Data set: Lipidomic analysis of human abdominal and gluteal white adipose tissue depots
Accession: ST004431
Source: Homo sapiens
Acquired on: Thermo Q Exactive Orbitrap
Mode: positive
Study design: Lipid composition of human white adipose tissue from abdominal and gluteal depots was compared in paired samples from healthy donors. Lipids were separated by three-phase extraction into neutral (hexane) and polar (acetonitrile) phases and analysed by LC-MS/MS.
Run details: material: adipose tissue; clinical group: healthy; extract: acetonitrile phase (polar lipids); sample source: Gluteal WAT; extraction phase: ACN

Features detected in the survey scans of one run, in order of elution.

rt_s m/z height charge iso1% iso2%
744 732.591 3.3e5 1 47 -
744 324.218 1.2e5 - - -
747 874.787 4.9e5 1 71 -
747 616.501 3.2e5 - - -
747 879.746 1.3e5 1 64 -
747 574.542 1.2e5 - - -
747 464.375 1.1e5 - - -
747 439.316 9.4e4 - - -
747 998.772 9.4e4 - - -
747 414.184 9.0e4 - - -
747 274.275 7.6e4 - - -
747 337.274 6.7e4 - - -
750 605.477 6.0e5 1 35 -
750 600.521 5.8e5 1 40 -
750 796.586 4.5e5 - - -
750 848.771 3.4e5 1 55 -
750 631.493 3.1e5 - - -
750 626.537 3.0e5 1 47 -
750 684.579 1.3e5 - - -
750 493.123 7.1e4 - - -
752 939.764 5.3e5 1 52 -
752 840.511 2.6e5 - - -
752 908.499 1.4e5 - - -
752 621.452 1.4e5 - - -
752 784.623 1.0e5 - - -
752 587.544 9.4e4 - - -
752 655.573 7.9e4 - - -
752 317.115 7.4e4 - - -
755 358.202 2.4e5 - - -
755 934.809 2.3e5 - - -
755 738.543 1.5e5 - - -
755 505.391 8.7e4 - - -
758 454.293 1.2e5 - - -
758 577.481 9.8e4 - - -
758 901.637 9.0e4 - - -
758 400.182 8.7e4 - - -
761 788.541 4.9e5 1 52 -
761 772.587 3.2e5 1 55 -
761 913.747 2.9e5 - - -
761 788.715 2.1e5 - - -
761 690.541 1.5e5 - - -
761 518.407 8.5e4 - - -
761 257.190 8.2e4 - - -
761 424.898 7.3e4 - - -
763 778.576 4.6e5 1 53 -
763 826.573 2.9e5 1 57 -
763 964.678 2.7e5 - - -
763 946.575 2.6e5 1 51 -
763 895.577 2.4e5 1 47 -
763 868.557 1.9e5 1 57 -
763 811.099 1.7e5 - - -
763 1014.562 1.3e5 - - -
766 689.535 1.5e5 - - -
769 776.558 4.1e5 1 47 -
769 798.540 2.0e5 - - -
769 593.945 7.0e4 - - -
771 922.292 4.3e5 1 84 73
771 764.642 1.3e5 - - -
771 799.640 1.1e5 - - -
771 356.910 8.1e4 - - -
771 315.254 6.6e4 - - -
771 696.580 6.6e4 - - -
774 807.567 1.6e5 - - -
774 738.625 1.3e5 - - -
774 505.391 7.9e4 - - -
774 657.588 7.9e4 - - -
774 459.303 7.3e4 - - -
777 849.608 3.4e5 1 43 -
777 858.522 2.5e5 - - -
777 945.714 2.5e5 - - -
777 609.594 1.7e5 - - -
777 796.585 1.6e5 - - -
777 712.610 1.5e5 - - -
777 917.598 9.8e4 - - -
777 326.233 6.5e4 - - -
779 875.624 3.5e5 1 44 -
779 943.612 1.3e5 - - -
779 906.777 6.5e4 - - -
782 790.655 1.3e5 - - -
782 425.366 7.5e4 - - -
782 513.421 6.5e4 - - -
785 714.590 1.9e5 - - -
785 430.244 1.9e5 - - -
785 614.536 1.6e5 - - -
785 619.492 1.5e5 - - -
785 527.405 7.3e4 - - -
785 257.137 6.7e4 - - -
787 475.416 3.8e5 - - -
787 772.545 1.7e5 - - -
787 419.353 1.6e5 - - -
790 776.617 2.5e5 1 44 -
790 385.211 1.5e5 - - -
790 439.316 8.5e4 - - -
790 483.648 7.7e4 - - -
793 831.697 2.5e5 1 56 -
793 315.254 6.8e4 - - -
798 825.689 2.0e5 1 58 -
798 372.067 6.7e4 - - -
801 729.522 1.0e5 - - -
801 840.649 1.0e5 - - -
801 424.898 8.5e4 - - -
801 724.611 8.2e4 - - -
801 593.945 7.3e4 - - -
801 878.746 7.1e4 - - -
801 719.856 6.8e4 - - -
801 296.231 6.6e4 - - -
801 518.408 6.2e4 - - -
803 986.724 6.1e5 1 66 -
803 846.624 4.7e5 1 51 -
803 368.884 1.7e5 - - -
803 868.606 1.3e5 - - -
803 284.911 6.6e4 - - -
806 756.593 2.4e5 - - -
806 300.896 2.3e5 - - -
806 306.852 6.9e4 - - -
806 317.886 6.8e4 - - -
806 492.886 6.4e4 - - -
806 283.227 6.1e4 - - -
806 255.196 5.4e4 - - -
809 802.634 3.9e5 1 50 -
809 818.191 1.4e5 - - -
809 819.191 1.3e5 - - -
809 279.181 7.6e4 - - -
809 850.671 7.2e4 - - -
812 603.523 4.3e5 1 37 -
812 596.611 2.2e5 - - -
812 698.594 1.8e5 1 45 -
812 756.636 1.3e5 - - -
814 638.574 5.3e5 1 41 -
814 643.529 4.9e5 1 45 -
814 782.655 9.5e4 - - -
814 628.500 6.8e4 - - -
817 1130.757 3.1e5 1 67 -
817 662.573 1.9e5 - - -
817 667.529 1.7e5 - - -
817 762.657 1.5e5 - - -
817 280.236 6.6e4 - - -
817 385.235 6.4e4 - - -
817 461.365 5.7e4 - - -
820 780.592 5.1e5 1 49 15
820 962.724 3.2e5 1 55 -
820 805.681 1.5e5 1 61 -
820 685.494 1.5e5 - - -
820 577.520 9.6e4 - - -
820 816.571 9.0e4 - - -
823 821.653 5.5e5 1 50 -
823 795.639 5.2e5 1 41 -
823 774.541 4.2e5 1 43 -
823 824.655 1.3e5 - - -
823 842.528 1.2e5 - - -
823 475.311 6.6e4 - - -
823 696.580 6.1e4 - - -
825 591.497 3.0e5 1 39 -
825 659.523 1.3e5 - - -
825 290.867 1.1e5 - - -
828 654.569 2.3e5 1 46 -
828 704.555 1.0e5 - - -
831 628.553 5.5e5 1 39 -
831 633.508 3.5e5 1 41 -
831 775.640 2.2e5 1 37 -
831 659.483 8.7e4 - - -
831 521.659 7.6e4 - - -
833 996.311 2.3e5 - - -
833 748.622 2.3e5 1 47 -
833 796.622 8.3e4 - - -
833 432.282 7.6e4 - - -
833 446.349 6.1e4 - - -
836 757.596 1.4e5 - - -
836 752.640 6.9e4 - - -
839 971.645 1.0e5 - - -
839 813.766 8.8e4 - - -
839 401.218 6.7e4 - - -
842 646.615 2.7e5 - - -
842 668.598 2.3e5 - - -
842 968.703 2.3e5 - - -
842 356.289 6.1e4 - - -
842 572.849 5.8e4 - - -
842 374.064 5.8e4 - - -
844 970.729 4.6e5 1 64 30
844 726.625 1.1e5 - - -
844 773.549 6.4e4 - - -
847 920.714 3.0e5 1 61 -
847 792.673 1.7e5 1 62 -
847 436.872 1.4e5 - - -
847 514.877 7.2e4 - - -
850 797.627 2.3e5 - - -
850 358.855 9.5e4 - - -
850 426.843 8.3e4 - - -
853 816.649 5.4e5 1 50 16
853 306.243 6.5e4 - - -
853 325.238 6.3e4 - - -
853 408.920 6.1e4 - - -
855 766.657 2.3e5 1 44 -
855 1122.790 1.8e5 - - -
858 294.241 8.2e4 - - -
858 553.392 6.0e4 - - -
861 774.605 1.9e5 1 58 -
861 791.635 1.2e5 - - -
861 1081.605 1.1e5 - - -
861 849.683 1.1e5 - - -
